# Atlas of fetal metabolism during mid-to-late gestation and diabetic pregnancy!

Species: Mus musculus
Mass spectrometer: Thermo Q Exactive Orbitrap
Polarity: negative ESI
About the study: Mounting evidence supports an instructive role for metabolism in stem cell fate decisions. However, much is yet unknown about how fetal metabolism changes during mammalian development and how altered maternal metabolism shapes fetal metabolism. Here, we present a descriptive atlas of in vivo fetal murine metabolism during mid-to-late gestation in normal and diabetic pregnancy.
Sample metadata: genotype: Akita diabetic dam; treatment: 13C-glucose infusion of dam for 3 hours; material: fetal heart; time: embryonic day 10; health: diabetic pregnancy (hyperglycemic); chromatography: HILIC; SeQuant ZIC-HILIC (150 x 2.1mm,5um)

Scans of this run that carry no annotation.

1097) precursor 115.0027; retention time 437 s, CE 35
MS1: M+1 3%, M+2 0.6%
 Peak m/z    RA (%)
-------------------
  59.0127         6
  60.9919        66
  71.0125        12
  72.9686        31
  73.0283       100
  74.9925        21
  88.0384         7
  99.0080         9

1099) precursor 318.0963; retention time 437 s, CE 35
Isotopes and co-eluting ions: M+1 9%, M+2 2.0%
 Peak m/z    RA (%)
-------------------
  60.9919        24
  78.9579        47
  96.9685         8
 122.9843         4
 125.0000        33
 128.0346         4
 152.9952        23
 167.0106         4
 171.0058       100
 181.0266         6
 182.0583        12
 197.0217        27
 226.0487        10
 256.0960         3

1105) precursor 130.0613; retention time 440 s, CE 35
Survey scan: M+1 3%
 Peak m/z    RA (%)
-------------------
  71.0128         9
  73.0286         4
  74.0238        10
  85.0285        16
  87.0440        27
  87.0555         9
  88.0393        66
  89.0425       100
 112.9654         3
 113.0236         8
 113.0349         5
 114.0191         5
 126.1506         3

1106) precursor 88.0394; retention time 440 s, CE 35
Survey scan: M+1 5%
 Peak m/z    RA (%)
-------------------
  71.0128         1
  88.0393       100

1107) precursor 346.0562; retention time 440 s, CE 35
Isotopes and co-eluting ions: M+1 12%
 Peak m/z    RA (%)
-------------------
  78.9579       100
  96.9685        34
 124.0062         5
 134.0464        14
 138.9789         2
 150.9793         6
 211.0011         3
 346.0567         6

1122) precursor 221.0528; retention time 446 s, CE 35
 Peak m/z    RA (%)
-------------------
  61.0193        69
  95.9751       100
 124.0063        83
 129.9603        55

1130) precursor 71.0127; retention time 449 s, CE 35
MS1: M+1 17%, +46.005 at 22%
 Peak m/z    RA (%)
-------------------
  54.4446       100
  54.6236        97

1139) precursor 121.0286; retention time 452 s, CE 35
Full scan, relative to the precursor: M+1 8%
 Peak m/z    RA (%)
-------------------
  72.0161         2
  93.0337         7
  94.9919         2
 108.0206         3
 121.0285       100

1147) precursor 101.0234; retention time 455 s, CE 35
 Peak m/z    RA (%)
-------------------
  55.0177        11
  56.9946       100
  57.0334         4
  58.9987         3
  60.9919        56
  71.0126         8
  73.0284         4
  83.0128         6
  99.0422         5
 101.0234         6

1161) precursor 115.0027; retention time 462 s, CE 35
 Peak m/z    RA (%)
-------------------
  68.9944         5
  71.0127       100
  71.0490        10
  86.0316         4
  87.0354         3
  87.0548         3
 115.0027        10

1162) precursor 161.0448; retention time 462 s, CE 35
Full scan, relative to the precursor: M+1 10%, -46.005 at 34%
 Peak m/z    RA (%)
-------------------
  53.9041        23
  59.0128        22
  71.0128        56
  73.0192        30
  80.8913        23
  96.9651       100
 103.0027        87
 119.0349        29

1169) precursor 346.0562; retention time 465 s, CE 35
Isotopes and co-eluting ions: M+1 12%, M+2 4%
 Peak m/z    RA (%)
-------------------
  78.9579       100
  96.9685        36
 134.0463        15
 138.9791         3
 150.9796         5
 192.9911         2
 211.0012         2
 346.0566         4

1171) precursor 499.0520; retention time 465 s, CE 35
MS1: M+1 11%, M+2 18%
 Peak m/z    RA (%)
-------------------
 124.0065       100

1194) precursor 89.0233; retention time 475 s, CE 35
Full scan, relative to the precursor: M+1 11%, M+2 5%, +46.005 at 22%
 Peak m/z    RA (%)
-------------------
  59.0125        45
  65.6987        12
  74.9896       100
  76.9685        15
  83.1461        15

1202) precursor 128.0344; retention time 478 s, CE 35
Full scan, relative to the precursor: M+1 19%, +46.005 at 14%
 Peak m/z    RA (%)
-------------------
  66.0336         1
  79.9563         2
  82.0286         5
 100.9869         1
 128.0343       100

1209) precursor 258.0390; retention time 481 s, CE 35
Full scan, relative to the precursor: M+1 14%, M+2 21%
 Peak m/z    RA (%)
-------------------
  78.9577         6
 102.0550        23
 110.9842         5
 124.0062         5
 128.0343        29
 146.0451       100
 146.0926         2

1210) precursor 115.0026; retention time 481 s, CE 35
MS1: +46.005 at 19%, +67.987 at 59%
 Peak m/z    RA (%)
-------------------
  59.0128         9
  60.9919        72
  71.0128         9
  71.0491         8
  72.9686        35
  73.0283       100
  74.9926        34
  99.0078        13

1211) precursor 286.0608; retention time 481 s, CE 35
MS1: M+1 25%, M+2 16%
 Peak m/z    RA (%)
-------------------
  79.9561         6
  80.9640         7
 124.0065         7
 136.0065         4
 166.0173       100

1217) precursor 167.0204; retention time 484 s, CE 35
 Peak m/z    RA (%)
-------------------
  68.9946       100
  78.9578         3
  79.9562        16
  80.9557         2
  80.9640         4
  95.9607         5
 124.0061         2
 125.0091         4
 167.0209         5

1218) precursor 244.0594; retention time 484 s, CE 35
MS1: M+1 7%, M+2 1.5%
 Peak m/z    RA (%)
-------------------
  60.9919        60
  78.9579       100
  95.9607        28
  96.9685        70
 122.9843        26
 138.9792         4
 152.0111        19

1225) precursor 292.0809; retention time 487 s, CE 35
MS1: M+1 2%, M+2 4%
 Peak m/z    RA (%)
-------------------
  79.9561         7
  80.9640         9
 124.0064         7
 137.0098         4
 145.0135         3
 168.0240       100

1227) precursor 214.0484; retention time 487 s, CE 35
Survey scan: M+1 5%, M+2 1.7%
 Peak m/z    RA (%)
-------------------
  78.9579        61
 140.0109       100
 152.9952        24
 171.0051         2
 214.0486        41

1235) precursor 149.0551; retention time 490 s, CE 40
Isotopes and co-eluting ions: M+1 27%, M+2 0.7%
 Peak m/z    RA (%)
-------------------
 103.0585         3
 104.0617       100
 105.0651        39
 131.0445        56
 149.0554        31

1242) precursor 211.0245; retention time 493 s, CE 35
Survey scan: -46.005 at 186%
 Peak m/z    RA (%)
-------------------
  53.0728         5
  64.9692         5
  78.9579       100
  79.9091         5
  96.9686        49
  98.0350         8
 125.0600         7

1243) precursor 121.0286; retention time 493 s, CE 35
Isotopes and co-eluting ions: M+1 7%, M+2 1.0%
 Peak m/z    RA (%)
-------------------
  92.9512         1
  93.0335         7
  94.9920         3
 108.0203         1
 121.0286       100

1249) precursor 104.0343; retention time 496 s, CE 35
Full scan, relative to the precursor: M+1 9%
 Peak m/z    RA (%)
-------------------
  60.0079        71
  72.0080       100
  74.0236        93
 100.9219         2
 104.0343        63

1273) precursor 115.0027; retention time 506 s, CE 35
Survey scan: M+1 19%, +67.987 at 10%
 Peak m/z    RA (%)
-------------------
  59.0126         6
  68.9944         8
  71.0127       100
  71.0489         9
  72.0159         7
 115.0028         8

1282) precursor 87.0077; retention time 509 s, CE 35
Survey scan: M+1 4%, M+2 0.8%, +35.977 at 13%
 Peak m/z    RA (%)
-------------------
  55.9097         1
  59.0127         3
  72.9920        16
  87.0077       100

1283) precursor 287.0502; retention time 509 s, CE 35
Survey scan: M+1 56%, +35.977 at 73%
 Peak m/z    RA (%)
-------------------
  88.0393        14
 114.0187         2
 115.0027         6
 124.0063        10
 132.0294       100
 166.0171         6
 167.0202         5
 172.0095         7

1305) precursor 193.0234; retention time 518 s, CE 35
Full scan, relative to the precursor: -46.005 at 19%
 Peak m/z    RA (%)
-------------------
  75.0075        84
  84.9938        29
  89.0225        31
 107.0491       100
 116.9493        24
 123.0441        51
 129.0181        53
 151.0394        81
 176.8953        77
 176.9286        45
 177.0397        26

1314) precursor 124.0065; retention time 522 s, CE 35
 Peak m/z    RA (%)
-------------------
  75.0833         2
  79.9562        35
 106.9803         2
 124.0064       100

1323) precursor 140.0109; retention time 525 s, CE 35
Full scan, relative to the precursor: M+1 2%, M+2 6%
 Peak m/z    RA (%)
-------------------
  78.9579       100
 140.0109         7

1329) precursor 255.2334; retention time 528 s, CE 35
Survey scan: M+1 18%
 Peak m/z    RA (%)
-------------------
 255.1212         1
 255.2332       100

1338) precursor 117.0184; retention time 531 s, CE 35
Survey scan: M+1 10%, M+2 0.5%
 Peak m/z    RA (%)
-------------------
  60.9920         4
  73.0283       100
  99.0077         9
 117.0184        25

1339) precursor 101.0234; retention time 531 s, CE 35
 Peak m/z    RA (%)
-------------------
  56.9946       100
  57.0334         4
  60.9919        53
  99.0416         7
 101.0233        16

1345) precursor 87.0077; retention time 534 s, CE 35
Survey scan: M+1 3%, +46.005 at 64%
 Peak m/z    RA (%)
-------------------
  59.0126         2
  72.9919        14
  87.0077       100

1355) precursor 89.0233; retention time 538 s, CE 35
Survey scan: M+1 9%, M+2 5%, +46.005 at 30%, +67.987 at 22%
 Peak m/z    RA (%)
-------------------
  52.6746        11
  59.0128        23
  69.8209        13
  74.9896       100
  80.2171        13

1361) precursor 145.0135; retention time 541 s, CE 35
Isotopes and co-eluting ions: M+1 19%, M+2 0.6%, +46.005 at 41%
 Peak m/z    RA (%)
-------------------
  56.9945         3
  57.0335         7
  71.0127         3
  73.0284        14
  83.0126         3
 100.9974         2
 101.0234       100
 145.0136        11

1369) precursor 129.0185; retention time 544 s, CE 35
 Peak m/z    RA (%)
-------------------
  57.0334         8
  58.9927       100
  67.0178        21
  68.9946        90
  71.0126         2
  83.0125         3
  85.0284        15
 101.0236         3
 111.0076         3
 129.0168         3

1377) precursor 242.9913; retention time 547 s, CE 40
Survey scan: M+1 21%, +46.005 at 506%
 Peak m/z    RA (%)
-------------------
  60.9920       100
  70.9661         9
  78.9575        20
  96.9685        35
 102.0269        11
 116.9577        10
 119.9187        10
 139.1120        41
 227.0917        17

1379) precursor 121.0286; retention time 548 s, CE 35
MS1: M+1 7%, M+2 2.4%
 Peak m/z    RA (%)
-------------------
  61.0367         1
  79.9562         1
  93.0284         2
  93.0336         8
  94.9921         2
 121.0286       100

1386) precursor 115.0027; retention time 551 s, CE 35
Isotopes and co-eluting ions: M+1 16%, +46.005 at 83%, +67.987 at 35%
 Peak m/z    RA (%)
-------------------
  68.9945         6
  71.0127       100
  71.0491         6
  78.0605         2
  96.0350         2
 115.0026        14

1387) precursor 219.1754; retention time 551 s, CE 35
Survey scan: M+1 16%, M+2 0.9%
 Peak m/z    RA (%)
-------------------
 219.0911         1
 219.1303         1
 219.1755       100
 219.2489         1
 219.2723         1

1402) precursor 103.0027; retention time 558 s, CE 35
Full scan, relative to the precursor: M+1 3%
 Peak m/z    RA (%)
-------------------
  57.0334        12
  59.0127       100
  59.0490         3
 103.0026         7

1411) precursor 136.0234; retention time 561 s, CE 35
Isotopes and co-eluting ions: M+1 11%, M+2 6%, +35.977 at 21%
 Peak m/z    RA (%)
-------------------
  73.0194        29
  73.9953         4
  74.0229        12
  74.9988         4
  91.0299         3
 109.9410        11
 118.0128       100
 136.0233        43

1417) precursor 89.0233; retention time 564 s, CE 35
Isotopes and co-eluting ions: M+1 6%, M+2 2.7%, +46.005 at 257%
 Peak m/z    RA (%)
-------------------
  57.9829         1
  59.0125         3
  73.0106         4
  89.0233       100

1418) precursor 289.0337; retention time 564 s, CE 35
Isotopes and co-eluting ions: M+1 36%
 Peak m/z    RA (%)
-------------------
  78.9579        28
  87.0077         8
  96.9686       100
 101.0233         3
 129.0186         2
 138.9793         4
 190.9516         7
 199.0012         4

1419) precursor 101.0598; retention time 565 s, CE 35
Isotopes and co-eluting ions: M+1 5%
 Peak m/z    RA (%)
-------------------
  57.0334        32
  59.0127       100
  59.0493         7
  77.3728         2
  85.3108         2

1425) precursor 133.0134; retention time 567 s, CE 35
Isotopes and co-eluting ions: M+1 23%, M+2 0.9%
 Peak m/z    RA (%)
-------------------
  71.0127        40
  72.9920         8
  89.0234         6
 115.0027       100
 133.0133        40

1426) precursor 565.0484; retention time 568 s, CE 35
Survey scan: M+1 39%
 Peak m/z    RA (%)
-------------------
  78.9579       100
  96.9686        61
 111.0189        11
 138.9795         6
 150.9797         6
 158.9248        18
 176.9359         4
 192.9905         3
 211.0013        18
 241.0117        22
 272.9574        19
 280.0223         8
 305.0180         5
 320.9789         6
 323.0295        53
 384.9852        12
 403.0020         2

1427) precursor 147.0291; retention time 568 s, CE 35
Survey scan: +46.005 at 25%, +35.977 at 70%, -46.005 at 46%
 Peak m/z    RA (%)
-------------------
  59.0129        37
  70.8800        24
  75.0078        67
  75.0270        22
  85.0287        35
  87.0079        69
 129.0190        69
 134.1530        26
 147.0291       100

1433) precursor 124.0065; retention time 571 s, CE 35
 Peak m/z    RA (%)
-------------------
  63.9248         3
  79.9562        33
 124.0065       100

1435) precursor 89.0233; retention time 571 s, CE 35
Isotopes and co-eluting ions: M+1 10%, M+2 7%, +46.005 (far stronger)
 Peak m/z    RA (%)
-------------------
  59.0125        24
  63.7010        10
  68.5388        15
  70.0466        10
  71.6088        11
  74.4195        13
  74.9897       100
  86.7152        13

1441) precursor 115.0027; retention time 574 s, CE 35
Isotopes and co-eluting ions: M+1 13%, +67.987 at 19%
 Peak m/z    RA (%)
-------------------
  59.0127         2
  68.9946         7
  71.0127       100
  71.0490         7
  73.0642         2
  77.8729         2
 115.0024        10

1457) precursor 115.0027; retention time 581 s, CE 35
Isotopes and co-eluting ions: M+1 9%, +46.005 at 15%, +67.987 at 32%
 Peak m/z    RA (%)
-------------------
  59.0127         7
  60.9919       100
  72.9686        35
  73.0283        90
  74.9925        47
  78.9211         7
  99.0075         8
  99.9246        23

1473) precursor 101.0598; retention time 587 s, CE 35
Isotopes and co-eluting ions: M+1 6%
 Peak m/z    RA (%)
-------------------
  52.8436         5
  57.0334        72
  59.0127       100
  59.0490        16
  59.2699         5
  71.4243         6
  91.2413         7
  91.2464        10

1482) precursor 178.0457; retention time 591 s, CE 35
 Peak m/z    RA (%)
-------------------
  65.9973        34
  71.0129        26
  78.9579        88
  87.0074        26
  90.9225        64
 108.9331       100
 108.9894        25
 135.0190        62
 135.0304        63
 136.0417        21
 151.0146        25
 161.0096        23
 170.1694        23

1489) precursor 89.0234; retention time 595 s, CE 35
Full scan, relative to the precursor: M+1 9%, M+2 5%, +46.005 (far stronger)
 Peak m/z    RA (%)
-------------------
  52.0158         2
  53.0111         2
  60.0843         2
  60.9917         3
  71.0128         3
  73.0105         4
  86.8739         2
  89.0233       100

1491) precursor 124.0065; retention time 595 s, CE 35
 Peak m/z    RA (%)
-------------------
  79.9562        31
 124.0064       100

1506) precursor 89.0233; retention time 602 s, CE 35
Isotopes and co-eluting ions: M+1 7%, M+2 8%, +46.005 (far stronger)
 Peak m/z    RA (%)
-------------------
  59.0126        34
  68.9885        15
  74.9896       100
  75.9612        16
